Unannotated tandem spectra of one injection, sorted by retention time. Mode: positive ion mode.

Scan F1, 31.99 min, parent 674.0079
Ion m/z      Abundance
-------------------------
314.1721     142
353.9510     145
354.7021     204
368.9920     112
376.2801     154
381.6710     297
382.0300     340
396.6840     449
397.8100     119
423.7910     626
424.1570     253
438.7371     191
465.8181     999
479.6510     180
480.8040     156
507.9190     650
508.2340     156
508.7310     91
512.2560     93
522.9711     442
550.0540     957
582.0130     130

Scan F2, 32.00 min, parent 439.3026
Ion m/z      Abundance
-------------------------
57.0041      85
327.0630     804
379.3521     47
383.2040     999

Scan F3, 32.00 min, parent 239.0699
Ion m/z      Abundance
-------------------------
56.9670      447
58.9240      95
69.0210      135
71.0190      75
73.0160      250
81.0800      77
89.0110      320
91.0851      644
95.0750      195
97.1221      95
105.0311     293
109.0971     110
119.0181     88
123.0200     171
133.0400     164
135.0260     82
137.0370     85
149.0240     76
163.1090     136
193.1220     131
210.9371     94
221.0921     999

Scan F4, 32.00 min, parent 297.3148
Ion m/z      Abundance
-------------------------
56.9821      339
69.0301      154
71.0361      137
73.0080      243
81.0720      173
83.0481      123
85.0800      66
91.0651      255
95.0820      89
97.0620      115
121.0920     85
133.0120     105
139.1581     62
149.1190     87
181.1760     60
225.0270     351
226.0390     241
227.0170     999
229.0430     173
279.2640     57
281.1201     87
282.9920     170

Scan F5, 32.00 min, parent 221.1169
Ion m/z      Abundance
-------------------------
56.9600      65
57.9850      44
72.9710      820
74.0591      514
74.9840      45
86.9870      66
88.1190      41
91.0340      999
91.9990      621
93.0480      52
95.0440      64
96.0130      45
137.0611     60
138.0610     96
152.0850     67
162.1380     105
166.1190     106
176.0730     63
180.0290     71
204.2521     51
208.0661     58

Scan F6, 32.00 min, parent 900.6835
Ion m/z      Abundance
-------------------------
86.1010      137
97.1070      57
146.9340     212
184.0450     95
695.6680     190
717.6840     760
841.6481     999

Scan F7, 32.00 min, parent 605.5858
Ion m/z      Abundance
-------------------------
67.0130      47
69.0790      89
71.0290      42
81.0381      82
83.0731      104
109.1241     59
123.0170     41
225.1990     75
265.1390     84
266.1490     45
268.2641     44
284.3060     96
299.1190     387
300.2591     544
314.2390     46
340.3530     156
346.2920     441
347.2770     663
384.9980     50
571.4921     999
588.5001     69

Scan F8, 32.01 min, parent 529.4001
Ion m/z      Abundance
-------------------------
86.0621      51
104.1411     875
105.1090     229
184.0450     999
185.0701     312
369.1770     147
495.4480     58
512.3461     258

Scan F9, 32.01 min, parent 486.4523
Ion m/z      Abundance
-------------------------
59.9501      999
102.0341     228
109.0110     80
177.1561     85
182.0191     112
198.2101     80
203.0611     110
267.2410     72
345.0770     81
356.8900     128
357.7870     82
358.3361     96
358.8681     322
367.6700     85
374.0091     70
374.6991     92
381.0490     80
383.2121     69
389.0460     93
415.2280     94
433.1630     111
450.7491     96

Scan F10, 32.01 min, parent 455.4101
Ion m/z      Abundance
-------------------------
56.9320      144
69.0381      108
71.0510      225
85.0060      78
85.9720      80
95.1150      106
100.0600     83
114.9161     96
142.9971     83
149.0951     274
167.1300     102
185.0261     97
231.1120     999
245.1230     79
285.9561     77
315.2761     99
342.8251     100
357.9870     131
371.7331     374
385.3530     184
385.9640     115
437.5291     241

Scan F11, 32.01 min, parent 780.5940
Ion m/z      Abundance
-------------------------
146.9711     430
184.0060     999
465.2050     48
575.5500     285
597.5471     949
598.0311     66
721.5651     443
780.6040     381

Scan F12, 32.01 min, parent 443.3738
Ion m/z      Abundance
-------------------------
73.0050      103
91.0820      86
99.0710      40
148.9590     290
167.0570     213
203.0480     55
221.0901     673
239.1040     999
281.1210     43
284.8470     60
285.2231     45
298.9011     249
355.0661     169
383.1801     50
387.1871     47

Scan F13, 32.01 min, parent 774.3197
Ion m/z      Abundance
-------------------------
86.0120      107
146.9801     366
184.0660     999
185.0240     74
315.2430     252
316.3280     235
356.8870     78
426.7910     161
468.8240     102
483.7090     94
510.9991     144
514.9440     145
542.8220     66
543.2021     55
571.5610     180
579.0480     100
592.3640     86
593.5740     524
606.0630     109
652.7360     580
715.9641     55
717.6381     320

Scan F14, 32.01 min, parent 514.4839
Ion m/z      Abundance
-------------------------
85.1021      47
88.0810      999
89.0661      58
95.0270      87
99.9491      153
111.0820     69
119.0780     55
329.1320     68
356.4020     118
356.8361     314
382.7610     58
384.7190     297
385.2000     141
398.8391     54
399.7141     54
401.3900     61
426.7371     67
443.4141     80
457.9691     70
458.3760     185
461.3051     70
478.3860     63

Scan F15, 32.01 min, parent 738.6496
Ion m/z      Abundance
-------------------------
86.0491      80
125.0061     41
184.0450     999
185.0640     230
186.1040     102
313.2761     57
467.3230     151
565.5720     49
599.5151     143

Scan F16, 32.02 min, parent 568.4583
Ion m/z      Abundance
-------------------------
80.9470      69
84.0420      43
102.0791     81
123.0330     301
175.0590     42
184.0500     241
311.3570     181
328.2300     40
368.0070     75
368.3481     999
433.4780     50
450.3340     59
491.0150     56
509.4571     62
515.1300     48
515.4850     68
532.5521     118
533.5710     70
550.4841     46

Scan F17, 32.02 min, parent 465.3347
Ion m/z      Abundance
-------------------------
56.9790      385
70.9660      304
73.0711      179
91.0670      254
95.0640      184
97.0620      235
109.1160     175
123.1520     234
344.1330     262
346.0031     197
355.0000     178
359.0401     185
360.0270     325
361.0040     964
361.8630     924
362.2021     999
385.0370     300
405.3100     194
429.2640     215
432.0580     831
432.3880     173
447.2820     327

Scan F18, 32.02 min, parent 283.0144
Ion m/z      Abundance
-------------------------
54.9410      107
88.0571      374
142.1171     999

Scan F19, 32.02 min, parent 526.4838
Ion m/z      Abundance
-------------------------
86.0280      209
89.0740      234
100.1261     999
104.0350     226
109.1260     87
123.0270     98
133.1430     317
177.1150     194
184.0760     561
186.1360     168
202.1210     140
284.9760     164
325.7230     92
327.0731     158
335.8441     96
339.2751     93
376.0641     160
400.7110     205
451.0620     105
476.1940     99
508.1740     100
509.3110     95

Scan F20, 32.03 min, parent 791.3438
Ion m/z      Abundance
-------------------------
183.9931     999
264.2840     69
315.3430     176
651.5710     84
733.6721     58
775.3511     69

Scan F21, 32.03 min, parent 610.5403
Ion m/z      Abundance
-------------------------
68.9400      70
71.0830      56
81.0770      43
85.0671      45
95.0430      83
109.1220     40
311.3521     70
313.3700     820
339.2680     771
380.6830     98
464.9290     41
577.5970     999
578.1050     79

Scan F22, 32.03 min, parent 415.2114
Ion m/z      Abundance
-------------------------
72.9800      49
73.9680      45
91.0310      61
111.1260     43
119.0790     999
120.0591     566
129.0790     40
202.1091     64
215.9711     61
346.0460     79

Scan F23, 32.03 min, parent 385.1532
Ion m/z      Abundance
-------------------------
73.0460      116
91.0031      136
99.0471      70
148.9460     214
150.9801     104
166.9431     158
169.0631     145
221.0401     229
222.0130     78
223.0280     421
225.1550     551
225.9801     152
227.0500     999
229.0630     95
239.0770     183
240.0410     118
241.0910     425
245.9210     109
297.1330     115
299.1640     167
300.9280     186
358.7100     244

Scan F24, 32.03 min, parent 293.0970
Ion m/z      Abundance
-------------------------
56.9950      93
58.9291      77
70.9760      84
81.0181      93
101.0380     700
109.1060     67
121.1381     68
123.0540     999
135.0130     64
137.1641     44
149.0110     241
163.1710     53
168.9991     42
177.0080     45
197.1240     164
205.1211     43
209.2470     48
233.0811     63
250.9931     42
275.1250     105
293.0981     799

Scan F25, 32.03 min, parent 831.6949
Ion m/z      Abundance
-------------------------
86.0530      130
146.8950     133
184.0871     999
185.0441     121
628.5941     71
649.6320     71
650.6541     858
774.5880     399

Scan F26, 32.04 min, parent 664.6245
Ion m/z      Abundance
-------------------------
253.2500     116
264.2320     436
265.2881     406
440.1450     223
441.2820     143
457.8820     115
495.3440     115
495.7890     71
496.2810     796
497.3061     999
499.7740     72
514.8361     203
541.9780     139
552.3290     407
553.3700     995
608.5521     91
609.4460     603
617.6910     85
623.8851     124
629.9070     113
647.6461     110
648.5570     320

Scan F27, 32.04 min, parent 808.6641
Ion m/z      Abundance
-------------------------
86.1021      68
146.9530     78
184.0331     999
603.6221     54
625.5760     195
749.5620     111

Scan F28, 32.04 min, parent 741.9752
Ion m/z      Abundance
-------------------------
184.0000     599
185.0330     165
382.6890     218
398.0670     165
398.7210     136
399.0450     133
410.7610     256
425.3890     147
425.8370     322
452.7590     181
453.1050     245
453.4350     229
468.4210     182
494.8800     556
509.8020     458
510.1380     187
523.8400     178
537.0290     999
576.8420     148
618.9310     998
619.3970     178
700.0030     229

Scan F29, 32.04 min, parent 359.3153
Ion m/z      Abundance
-------------------------
54.8970      61
56.9890      105
71.0731      80
72.9370      52
81.0890      65
91.0150      65
94.9950      46
99.0321      999
100.1090     530
177.1001     71
269.0851     57
269.9440     99
341.1740     179

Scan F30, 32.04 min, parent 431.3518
Ion m/z      Abundance
-------------------------
71.0900      306
73.0930      187
81.0400      214
97.1221      171
123.1261     130
148.9861     270
150.9580     297
165.0690     275
166.1490     241
167.0490     999
168.9170     198
176.9220     132
179.0630     117
180.9471     117
193.0020     203
203.0101     118
206.8900     124
221.0820     202
361.0120     869
385.1781     117
403.3911     123
413.3360     168

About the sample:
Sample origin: Homo sapiens
Instrument: Orbitrap Eclipse
Study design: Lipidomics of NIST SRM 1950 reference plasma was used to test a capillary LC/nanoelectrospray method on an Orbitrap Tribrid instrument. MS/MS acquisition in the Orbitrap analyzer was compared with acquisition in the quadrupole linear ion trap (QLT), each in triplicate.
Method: MS/MS in quadrupole linear ion trap
Material: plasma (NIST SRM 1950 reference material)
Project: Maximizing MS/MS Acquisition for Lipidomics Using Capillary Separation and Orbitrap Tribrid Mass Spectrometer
